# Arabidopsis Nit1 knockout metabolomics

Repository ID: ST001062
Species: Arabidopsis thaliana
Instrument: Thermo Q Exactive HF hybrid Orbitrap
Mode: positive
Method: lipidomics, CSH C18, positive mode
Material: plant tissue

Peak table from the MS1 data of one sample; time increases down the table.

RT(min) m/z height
8.33 247.2423 7.9e5
8.33 329.3208 7.7e5
8.33 519.4929 7.6e5
8.33 315.3049 7.4e5
8.34 285.2581 2.8e6
8.34 421.3832 2.2e6
8.34 271.2423 1.9e6
8.34 339.3052 1.6e6
8.34 133.1013 1.6e6
8.34 299.2737 1.5e6
8.34 491.4617 1.4e6
8.34 287.2737 1.2e6
8.34 123.1169 1.0e6
8.34 435.3990 1.0e6
8.34 573.5395 9.3e5
8.34 259.2424 4.2e6
8.34 599.5554 4.2e6
8.34 245.2266 3.3e6
8.34 711.4336 1.9e6
8.34 489.4461 1.8e6
8.34 393.3521 1.7e6
8.34 721.9679 1.7e6
8.34 219.2110 1.5e6
8.34 170.4054 1.4e6
8.34 717.0361 1.3e6
8.34 571.5239 1.2e6
8.34 587.5557 1.1e6
8.34 261.2582 1.0e6
8.34 170.4099 9.2e5
8.34 151.1483 8.2e5
8.34 128.0622 7.8e5
8.34 503.4615 7.3e5
8.34 170.6565 6.3e5
8.35 189.1640 4.5e6
8.35 205.1954 3.8e6
8.35 463.4305 3.4e6
8.35 257.2267 2.1e6
8.35 475.4308 2.1e6
8.35 313.2893 2.0e6
8.35 449.4147 2.0e6
8.35 353.3207 1.9e6
8.35 355.3364 1.8e6
8.35 137.1327 1.7e6
8.35 461.4146 1.6e6
8.35 744.7017 1.3e6
8.35 423.3989 1.3e6
8.35 180.4078 6.5e5
8.36 737.6008 3.9e6
8.36 717.6149 3.7e6
8.36 716.3231 1.5e6
8.36 864.6767 1.3e6
8.36 180.4033 1.2e6
8.36 188.0549 1.1e6
8.36 585.5394 9.0e5
8.36 233.2268 8.4e5
8.36 150.1360 8.4e5
8.36 784.5499 7.9e5
8.36 492.4655 7.7e5
8.36 173.1327 7.2e5
8.36 145.1014 7.0e5
8.36 180.6543 5.7e5
8.37 383.3679 6.5e5
8.38 779.5849 1.1e6
8.38 812.6557 1.2e6
8.40 698.5893 1.2e6
8.40 1012.2953 7.8e5
8.40 1019.9372 6.1e5
8.40 944.7810 5.2e5
8.40 214.1019 1.3e6
8.40 945.7225 5.6e5
8.40 299.0622 5.5e5
8.40 285.0099 5.5e5
8.41 1008.2923 4.3e6
8.41 245.0736 3.5e6
8.41 245.3236 3.4e6
8.41 981.3727 3.3e6
8.41 245.5731 3.3e6
8.41 981.1607 3.2e6
8.41 966.2561 2.5e6
8.41 965.2555 2.3e6
8.41 1050.3577 2.1e6
8.41 245.8230 1.9e6
8.41 1036.3439 6.6e5
8.42 1031.2902 3.9e6
8.42 1007.2904 3.2e6
8.43 304.2076 1.1e6
8.43 646.6510 9.5e5
8.43 679.6185 9.4e5
8.43 689.5872 6.3e5
8.44 302.1449 1.2e6
8.44 719.6113 2.1e6
8.45 697.6297 2.3e6
8.45 869.6635 5.2e5
8.45 941.6528 5.0e6
8.46 658.6144 1.6e6
8.46 952.7424 8.1e5
8.46 902.5894 7.0e5
8.46 638.5883 5.9e5
8.48 696.6879 2.6e6
8.48 216.1545 1.3e6
8.48 951.7382 1.2e6
8.48 889.6214 1.1e6
8.48 216.4053 8.4e5
8.48 216.1612 7.9e5
8.48 367.2275 6.0e5
8.50 746.6827 9.4e5
8.50 661.6340 5.3e5
8.50 700.6621 5.1e5
8.50 708.6880 9.0e5
8.52 795.6300 4.6e6
8.52 817.6119 3.8e6
8.52 800.7294 3.5e6
8.52 660.6301 1.1e6
8.52 918.7564 8.9e5
8.52 295.2274 6.7e5
8.52 960.8036 5.5e5
8.52 197.0811 5.3e5
8.52 917.7339 5.3e5
8.53 805.6849 9.2e5
8.53 840.6885 9.1e5
8.53 911.6540 7.3e5
8.54 279.1524 8.4e5
8.55 240.2689 4.7e6
8.55 666.5832 1.7e6
8.55 676.6042 5.8e5
8.57 836.7294 1.3e6
8.57 141.0006 4.1e6
8.58 150.0269 2.9e6
8.58 599.5044 7.6e5
8.60 766.6511 3.4e6
8.60 710.6461 2.0e6
8.60 747.6089 9.4e5
8.60 597.4886 8.5e5
8.60 436.3426 5.3e5
8.61 163.1331 1.7e6
8.64 397.3836 2.1e6
8.64 324.2173 2.0e6
8.64 413.2668 1.9e6
8.64 715.6021 1.3e6
8.64 941.6530 8.8e5
8.64 851.6746 6.3e5
8.64 626.5886 5.9e5
8.64 1015.8105 5.5e5
8.64 771.6061 5.1e5
8.64 236.0738 1.2e6
8.66 721.6274 6.7e5
8.68 1016.8465 3.1e6
8.68 1040.2832 2.3e6
8.68 670.6356 2.3e6
8.68 792.6123 2.3e6
8.68 675.5899 1.8e6
8.68 712.6616 1.3e6
8.68 635.5981 1.3e6
8.68 681.6345 1.2e6
8.68 395.3678 1.2e6
8.68 281.1654 1.0e6
8.68 646.6504 9.8e5
8.68 626.6243 8.4e5
8.68 383.3679 6.6e5
8.68 846.7196 5.3e5
8.68 981.8073 5.1e5
8.69 439.3940 3.9e6
8.69 739.6015 3.4e6
8.69 421.3834 3.1e6
8.69 734.6459 2.5e6
8.69 772.6139 1.7e6
8.69 151.0756 1.2e6
8.69 209.0811 1.1e6
8.69 191.0706 9.8e5
8.69 423.4000 9.1e5
8.69 277.2166 8.4e5
8.69 479.3933 7.2e5
8.69 1010.8547 6.8e5
8.69 423.2899 5.3e5
8.69 395.2949 5.2e5
8.69 878.7243 5.1e5
8.70 295.2273 9.8e5
8.70 750.6311 2.6e6
8.70 789.5948 1.6e6
8.70 191.1069 1.5e6
8.70 719.6902 1.3e6
8.70 205.1226 7.0e5
8.70 669.5614 5.8e5
8.70 831.5806 5.6e5
8.70 465.3739 5.3e5
8.71 749.6236 9.2e5
8.71 192.1631 7.5e5
8.71 533.4363 7.0e5
8.71 601.4987 6.6e5
8.71 192.1688 5.0e5
8.72 397.3111 5.6e5
8.72 783.7021 5.5e5
8.72 491.3893 5.3e5
8.72 920.3127 2.8e6
8.73 633.5980 6.8e5
8.74 141.0006 4.2e6
8.75 880.6286 8.4e5
8.75 691.6035 6.5e5
8.75 214.1056 5.3e5
8.76 636.6452 2.9e6
8.76 367.3363 2.0e6
8.76 639.5121 1.9e6
8.76 409.3834 1.5e6
8.76 675.5854 1.4e6
8.76 704.6353 1.4e6
8.76 634.5566 1.2e6
8.76 862.6180 1.1e6
8.76 415.4305 9.8e5
8.76 709.5906 7.5e5
8.77 637.5565 6.7e5
8.77 131.1629 1.9e6
8.78 680.5983 1.0e6
8.78 254.2844 5.1e5
8.79 722.7036 6.4e5
8.79 214.0804 1.9e6
8.80 1021.8001 9.1e5
8.80 543.4931 6.2e5
8.81 811.6965 6.4e5
8.81 783.6481 5.0e5
8.82 828.7002 9.7e5
8.82 782.6466 6.2e5
8.82 810.6914 5.9e5
8.83 214.1021 1.3e6
8.84 1124.3776 2.3e6
8.84 860.7326 1.8e6
8.84 1111.3647 6.5e5
8.84 1128.3706 5.6e5
8.85 263.8198 4.4e6
8.85 263.5697 4.3e6
8.85 264.0693 4.3e6
8.85 1055.4315 2.9e6
8.85 1082.3144 2.8e6
8.85 264.3191 2.7e6
8.85 1081.3104 2.5e6
8.85 263.8287 2.5e6
8.85 264.0784 2.4e6
8.85 263.5788 2.4e6
8.85 1105.3099 2.4e6
8.85 264.3282 1.5e6
8.85 1055.5063 5.5e5
8.85 1039.2761 1.9e6
8.86 865.6887 2.3e6
8.86 1126.3726 2.2e6
8.86 866.7297 1.2e6
8.86 225.0431 6.0e5
8.87 1055.4696 1.1e6
8.87 871.6789 7.9e5
8.87 652.6399 5.2e5
8.90 214.1013 1.2e6
8.91 713.5858 5.5e5
8.92 397.3834 1.7e6
8.92 806.6284 1.6e6
8.92 708.6300 1.4e6
8.92 920.7712 1.1e6
8.92 913.6698 8.5e5
8.92 882.7344 5.5e5
8.92 962.8197 5.2e5
8.92 131.1630 1.9e6
8.92 216.0949 1.0e6
8.93 163.1331 1.8e6
8.94 919.7506 5.5e5
8.95 704.6355 3.7e6
8.95 764.6359 9.1e5
8.95 798.7137 7.3e5
8.97 614.5887 5.3e5
8.98 413.2667 2.2e6
8.98 901.7425 8.2e5
8.98 896.7878 5.4e5
9.00 226.9517 6.7e5
9.00 744.6669 1.1e6
9.00 611.5563 8.1e5
9.00 216.9231 6.2e5
9.01 1016.8456 3.0e6
9.02 279.1527 8.2e5
9.02 684.6306 5.6e5
9.03 1021.8002 1.8e6
9.03 1017.8487 2.6e6
9.03 746.0026 7.8e5
9.04 214.0804 1.6e6
9.05 214.1010 1.3e6
9.05 814.6542 6.9e5
9.06 196.1803 6.6e5
9.07 756.7028 2.8e6
9.08 686.6461 1.8e6
9.08 413.3784 5.2e5
9.09 214.1021 1.3e6
9.10 1114.3020 1.2e6
9.10 367.2274 7.2e5
9.10 269.3036 6.7e5
9.10 634.5199 6.1e5
9.10 688.6618 1.6e6
9.10 1115.3029 1.3e6
9.10 1044.8427 6.5e5
9.11 763.6767 1.9e6
9.11 847.6485 1.3e6
9.12 744.6669 1.6e6
9.12 200.0740 1.0e6
9.12 159.1170 7.1e5
9.12 857.6783 6.2e5
9.12 714.6775 5.2e5
9.12 150.1360 5.2e5
9.12 490.4493 5.0e5
9.13 273.2580 2.1e6
9.13 613.5718 1.4e6
9.13 557.5090 1.0e6
9.13 423.3990 9.2e5
9.13 813.7661 7.1e5
9.13 559.5243 6.4e5
9.13 247.1670 6.2e5
9.13 327.3049 3.8e6
9.13 477.4463 3.3e6
9.13 189.1640 2.7e6
9.13 245.2267 2.1e6
9.13 668.6219 1.1e6
9.13 135.1170 1.1e6
9.13 188.0550 1.1e6
9.13 137.1327 9.9e5
9.13 407.3680 9.5e5
9.13 161.1326 8.7e5
9.13 287.2738 8.4e5
9.13 243.2110 5.9e5
9.13 233.2267 5.1e5
9.14 196.1858 5.1e6
9.14 341.3207 4.1e6
9.14 409.3834 3.9e6
9.14 545.5089 3.6e6
9.14 196.4365 3.1e6
9.14 811.7451 2.9e6
9.14 395.3677 2.8e6
9.14 259.2424 2.5e6
9.14 381.3520 2.2e6
9.14 599.5557 1.8e6
9.14 163.1483 1.7e6
9.14 531.4930 1.7e6
9.14 313.2894 1.1e6
9.14 271.2423 1.1e6
9.14 543.4932 9.9e5
9.14 475.4303 9.7e5
9.14 747.6804 8.6e5
9.14 187.0578 8.4e5
9.14 461.4148 8.1e5
9.14 367.3364 7.8e5
9.14 304.2099 7.2e5
9.14 133.1013 6.5e5
9.14 194.1211 5.9e5
9.15 196.4307 5.0e6
9.15 191.1796 3.0e6
9.15 149.1327 2.9e6
9.15 449.4146 2.7e6
9.15 421.3834 2.2e6
9.15 203.1797 2.2e6
9.15 439.3938 1.8e6
9.15 177.1641 1.6e6
9.15 285.2581 1.5e6
9.15 463.4303 1.5e6
9.15 355.3365 1.3e6
9.15 393.3520 1.3e6
9.15 353.3210 1.3e6
9.15 156.1134 1.3e6
9.15 325.2893 1.2e6
9.15 257.2266 1.1e6
9.15 196.1744 1.1e6
9.15 489.4460 1.1e6
9.15 147.1170 8.8e5
9.15 784.3343 7.7e5
9.15 491.4618 7.7e5
9.15 175.1484 7.4e5
9.15 187.4209 6.7e5
9.15 197.4189 6.4e5
9.15 246.2300 6.2e5
9.15 217.1953 2.9e6
9.15 205.1954 1.9e6
9.15 231.2110 1.7e6
9.15 339.3052 1.2e6
9.15 529.4779 9.4e5
9.15 517.4774 8.9e5
9.15 299.2737 8.6e5
9.15 614.5751 8.3e5
9.15 219.2110 7.8e5
9.15 123.1169 6.9e5
9.15 261.2581 6.0e5
9.15 397.3839 5.8e5
9.15 383.3682 5.6e5
9.16 268.3003 4.4e6
9.16 667.6184 2.4e6
9.16 741.6176 1.9e6
9.16 209.0811 1.2e6
9.16 600.5592 9.8e5
9.16 848.6518 9.3e5
9.16 780.7056 7.4e5
9.16 611.5560 7.3e5
9.16 666.6189 6.0e5
9.16 585.5398 5.3e5
9.17 994.3311 5.2e6
9.17 805.6624 3.1e6
9.17 849.6477 8.3e5
9.17 747.6080 7.1e5
9.17 1038.8859 6.1e5
9.17 171.1494 5.5e5
9.18 550.5933 6.2e5
